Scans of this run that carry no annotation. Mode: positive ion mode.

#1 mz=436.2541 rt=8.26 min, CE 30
73.0637:10.3, 149.0233:100.0, 248.0050:10.9

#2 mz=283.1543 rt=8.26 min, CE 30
109.1006:100.0, 131.9419:65.5, 185.9977:67.1

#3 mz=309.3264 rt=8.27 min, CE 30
81.1152:14.1, 123.0800:14.2, 182.1243:13.4, 289.3394:12.6, 309.3271:100.0

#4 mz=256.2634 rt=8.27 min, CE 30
64.6671:14.4, 111.0803:17.2, 117.8261:14.7, 154.7159:15.3, 157.3933:14.5
256.2623:100.0

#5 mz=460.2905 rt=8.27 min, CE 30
88.1120:38.3, 119.0864:34.6, 159.0654:100.0, 183.9741:25.2, 388.1238:27.3

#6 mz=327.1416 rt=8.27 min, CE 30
57.9588:88.1, 84.2113:92.2, 85.1854:87.4, 122.8116:76.9, 171.2765:100.0
258.2138:90.1

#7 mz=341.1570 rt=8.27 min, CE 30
73.3623:70.2, 106.2829:69.6, 109.1010:79.5, 239.8394:73.4, 341.1552:100.0

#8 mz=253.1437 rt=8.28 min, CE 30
51.4986:100.0, 62.6453:83.9, 111.4888:95.9, 215.4717:98.5, 247.3415:88.0

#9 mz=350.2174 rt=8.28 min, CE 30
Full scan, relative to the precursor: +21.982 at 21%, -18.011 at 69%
53.8938:100.0, 55.9405:83.3, 198.1716:79.0, 269.9443:87.7

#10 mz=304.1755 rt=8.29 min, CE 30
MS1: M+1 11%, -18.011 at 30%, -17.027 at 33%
56.8041:66.8, 67.8428:79.9, 96.3545:84.6, 169.0858:100.0, 178.7265:70.7

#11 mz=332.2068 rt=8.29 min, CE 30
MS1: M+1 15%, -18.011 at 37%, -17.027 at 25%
53.5000:41.5, 54.2380:37.7, 59.0599:40.6, 96.4809:44.1, 104.0578:40.6
169.0853:100.0

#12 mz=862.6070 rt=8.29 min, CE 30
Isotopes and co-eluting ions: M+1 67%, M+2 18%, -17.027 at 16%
163.2453:9.0, 164.2736:8.1, 184.0731:100.0, 195.7697:9.0, 290.6269:9.0
717.8383:8.7

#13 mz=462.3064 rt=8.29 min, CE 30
88.1119:100.0, 97.0638:55.9, 103.9231:65.4, 123.0807:63.1

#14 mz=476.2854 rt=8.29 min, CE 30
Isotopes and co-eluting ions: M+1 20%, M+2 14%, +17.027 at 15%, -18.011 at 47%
54.8388:73.5, 56.1949:62.2, 56.5687:76.0, 62.3896:66.7, 80.6817:85.1
99.0440:62.9, 307.6592:100.0, 428.0427:83.7

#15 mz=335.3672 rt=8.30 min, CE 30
98.0679:100.0, 102.8700:93.2, 184.1772:91.1, 323.3233:94.4

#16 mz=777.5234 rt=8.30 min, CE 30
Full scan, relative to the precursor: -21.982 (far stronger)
146.9820:42.0, 184.0734:100.0, 219.0197:11.2, 258.1866:9.9, 561.4899:26.8
593.4427:12.3, 594.4599:28.9

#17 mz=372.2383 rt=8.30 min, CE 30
56.0506:32.4, 88.1121:100.0, 124.0781:29.6, 163.1129:34.2

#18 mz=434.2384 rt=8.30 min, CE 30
64.5601:100.0, 181.6099:86.7

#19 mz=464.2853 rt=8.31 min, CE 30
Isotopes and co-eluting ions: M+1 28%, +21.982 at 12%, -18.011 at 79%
50.8727:77.5, 73.3786:83.0, 74.0959:100.0, 93.2853:70.2, 124.4107:80.8
155.1374:71.7, 366.2522:85.2, 386.5367:73.6

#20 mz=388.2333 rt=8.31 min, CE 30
88.1119:100.0, 270.3063:18.9, 347.4159:21.2, 354.8300:22.7

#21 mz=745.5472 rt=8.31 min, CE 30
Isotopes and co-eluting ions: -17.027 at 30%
184.0733:100.0, 185.0771:34.7, 186.0780:24.7, 444.0272:3.5

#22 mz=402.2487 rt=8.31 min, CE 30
69.0099:39.9, 88.1119:100.0, 102.1279:69.1, 212.9846:54.3, 306.7036:41.4

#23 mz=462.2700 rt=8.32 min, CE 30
74.0962:47.9, 88.1121:100.0, 99.0441:47.8, 173.1941:41.3, 205.0508:49.1
219.2122:43.0

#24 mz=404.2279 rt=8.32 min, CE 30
59.5055:38.3, 88.1117:100.0, 97.7854:46.9, 103.0933:39.9, 110.0350:41.4
198.3867:43.0

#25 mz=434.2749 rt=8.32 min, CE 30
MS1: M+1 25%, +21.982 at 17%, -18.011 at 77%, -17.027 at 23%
51.7817:34.9, 52.6735:28.6, 88.1121:100.0, 89.8066:33.3, 101.2464:37.4
132.6233:30.4, 136.6109:32.5, 144.6004:34.1, 346.3842:32.9, 358.6440:36.6

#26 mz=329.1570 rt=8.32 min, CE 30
77.5068:99.5, 90.1565:100.0, 136.0228:84.2, 144.5779:90.3, 194.7700:84.1
211.4967:77.1, 266.4333:76.0

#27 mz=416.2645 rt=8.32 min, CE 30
88.1119:100.0, 170.1801:86.1, 224.9264:84.0, 284.0384:83.6

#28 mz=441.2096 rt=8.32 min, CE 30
51.3489:77.6, 59.0601:95.1, 87.1495:79.5, 92.6799:83.3, 110.1983:75.3
163.3772:78.0, 202.1126:100.0, 214.1301:96.0

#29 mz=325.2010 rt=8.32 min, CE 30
52.5192:76.8, 55.9792:74.9, 81.0346:100.0, 85.4185:84.1, 88.1591:81.2
94.7863:88.6, 119.3449:82.7, 194.2619:86.3, 211.4392:86.3, 229.8378:88.0
272.4091:72.1, 277.3565:80.9

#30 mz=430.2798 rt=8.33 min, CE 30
66.3607:34.0, 78.5982:31.8, 88.1120:100.0, 98.1450:28.0, 231.3540:30.4
277.6532:31.2, 340.5567:30.9

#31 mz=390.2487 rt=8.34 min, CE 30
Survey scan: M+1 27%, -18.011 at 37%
67.9892:8.9, 72.4328:8.9, 88.1120:12.7, 149.0232:100.0

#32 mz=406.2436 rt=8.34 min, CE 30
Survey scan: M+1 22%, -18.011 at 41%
88.1118:100.0, 97.0645:87.5, 109.9931:59.9, 139.9163:51.9, 253.7944:75.0

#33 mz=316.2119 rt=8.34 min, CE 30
91.1185:70.5, 102.0907:96.6, 109.0649:97.2, 130.9348:70.2, 316.2137:100.0

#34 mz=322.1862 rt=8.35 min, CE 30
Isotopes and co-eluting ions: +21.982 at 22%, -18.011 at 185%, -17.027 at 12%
53.5212:99.8, 56.0188:89.6, 63.5998:100.0, 99.9805:88.7

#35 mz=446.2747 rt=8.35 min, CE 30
52.9524:36.5, 54.0067:34.2, 88.1120:100.0, 384.4483:36.0

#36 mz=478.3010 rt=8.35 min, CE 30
88.1120:100.0, 162.9200:14.2, 349.2504:15.0, 455.9302:18.8

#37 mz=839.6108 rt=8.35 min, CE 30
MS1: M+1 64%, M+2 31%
146.9819:3.7, 184.0732:100.0, 185.0772:9.6, 193.2239:3.1, 215.2262:3.0
328.3105:3.6, 520.2400:3.1, 624.1083:3.4, 781.5448:3.0

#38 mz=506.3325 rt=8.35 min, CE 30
88.1121:100.0, 111.0813:49.6, 194.0999:50.7, 336.3483:48.9, 422.1464:56.6
464.4616:50.0

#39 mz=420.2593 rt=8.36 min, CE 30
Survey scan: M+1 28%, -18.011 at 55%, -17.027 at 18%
59.2632:92.4, 88.2337:97.4, 109.7197:89.2, 111.6063:93.5, 120.7453:100.0

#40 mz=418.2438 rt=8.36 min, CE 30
74.0965:46.7, 88.1120:100.0, 90.0358:44.1, 94.0939:47.3, 169.0859:52.7

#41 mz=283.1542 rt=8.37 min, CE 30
51.2035:94.0, 56.8679:89.5, 94.8924:98.8, 209.5531:100.0

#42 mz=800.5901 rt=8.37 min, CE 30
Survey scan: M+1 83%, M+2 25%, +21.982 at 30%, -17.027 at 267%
84.1313:3.4, 94.7152:3.4, 184.0732:100.0, 197.3272:3.7, 729.3972:4.0

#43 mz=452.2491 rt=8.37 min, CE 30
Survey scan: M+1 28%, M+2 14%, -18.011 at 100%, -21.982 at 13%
89.0596:100.0, 169.0958:73.7, 177.8835:89.4, 243.8853:74.8, 388.3491:79.1

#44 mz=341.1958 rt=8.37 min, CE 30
52.0973:72.5, 54.5157:79.0, 85.5510:100.0, 104.8452:91.8, 119.6302:82.3
139.1016:78.7, 144.3463:80.7, 201.4260:83.5, 279.7560:83.7

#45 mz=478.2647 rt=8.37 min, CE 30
70.5065:14.7, 88.1118:100.0, 88.6965:15.1, 102.4117:15.3, 111.6332:14.6
127.6226:13.9, 149.5212:15.9, 336.8748:13.7, 476.4651:15.7

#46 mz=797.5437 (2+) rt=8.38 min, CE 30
154.7066:14.1, 179.1497:13.3, 184.0730:100.0, 316.8869:16.9, 337.3442:12.7
611.5018:35.5

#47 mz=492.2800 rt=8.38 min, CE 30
74.9484:72.2, 89.8742:70.3, 102.1273:100.0, 152.9191:65.8, 297.7540:73.1

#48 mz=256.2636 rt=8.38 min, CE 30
50.3924:13.9, 64.1839:14.6, 85.2903:13.5, 88.0750:14.2, 94.7331:14.9
111.0436:24.7, 256.2628:100.0

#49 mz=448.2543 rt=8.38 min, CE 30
88.1119:100.0, 149.0229:47.9, 222.9951:33.1, 259.9195:34.9, 266.7981:31.8

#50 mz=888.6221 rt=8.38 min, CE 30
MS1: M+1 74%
125.0003:2.2, 184.0732:100.0, 830.5704:4.1

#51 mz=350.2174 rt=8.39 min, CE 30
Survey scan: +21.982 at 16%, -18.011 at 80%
71.0166:90.7, 83.0646:89.1, 99.8218:100.0

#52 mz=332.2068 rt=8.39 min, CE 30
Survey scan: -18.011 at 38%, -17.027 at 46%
82.8148:69.1, 169.0869:100.0, 198.2800:74.8, 205.5259:71.0, 249.6602:84.3

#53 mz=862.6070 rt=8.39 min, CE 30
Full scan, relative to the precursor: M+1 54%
108.8417:7.0, 154.0130:6.5, 184.0731:100.0

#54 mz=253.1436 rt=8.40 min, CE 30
78.8330:87.1, 79.3125:98.8, 187.3681:100.0

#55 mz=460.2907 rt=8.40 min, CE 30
59.0602:46.3, 88.1122:100.0, 159.0649:92.8, 383.3135:77.9

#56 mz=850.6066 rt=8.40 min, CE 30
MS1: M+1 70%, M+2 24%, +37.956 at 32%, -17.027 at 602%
100.8866:4.1, 184.0733:100.0, 275.2033:4.6, 302.1155:5.1, 355.0714:7.0
672.2814:5.5

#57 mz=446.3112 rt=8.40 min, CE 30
53.4718:33.5, 65.1564:57.0, 88.1117:100.0, 91.3810:40.3, 102.1273:52.5
104.2974:42.7, 125.5017:38.9, 220.5813:42.1, 332.9897:41.5

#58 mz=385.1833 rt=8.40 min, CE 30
97.0650:100.0, 109.0646:85.0, 210.1437:69.8

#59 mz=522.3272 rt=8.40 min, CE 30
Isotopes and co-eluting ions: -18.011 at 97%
76.6891:79.2, 86.6545:86.1, 88.7248:100.0, 95.5387:86.1, 135.2122:80.9
248.6451:83.5, 254.5898:80.5, 320.0242:89.6, 406.6432:93.6

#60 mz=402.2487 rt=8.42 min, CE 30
51.8020:54.2, 88.1118:100.0, 88.4018:57.5, 93.4564:50.2, 102.1276:54.1

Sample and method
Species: Caenorhabditis elegans
Instrument: Thermo Orbitrap ID-X Tribrid
Study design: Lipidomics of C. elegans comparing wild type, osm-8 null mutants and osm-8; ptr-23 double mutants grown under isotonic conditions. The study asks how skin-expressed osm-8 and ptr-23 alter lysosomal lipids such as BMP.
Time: day 1 adult
Material: whole worms (day 1 adults)
Medium: NGM plates with OP50, 51 mM NaCl
Method: positive mode lipidomics, C18
Genotype: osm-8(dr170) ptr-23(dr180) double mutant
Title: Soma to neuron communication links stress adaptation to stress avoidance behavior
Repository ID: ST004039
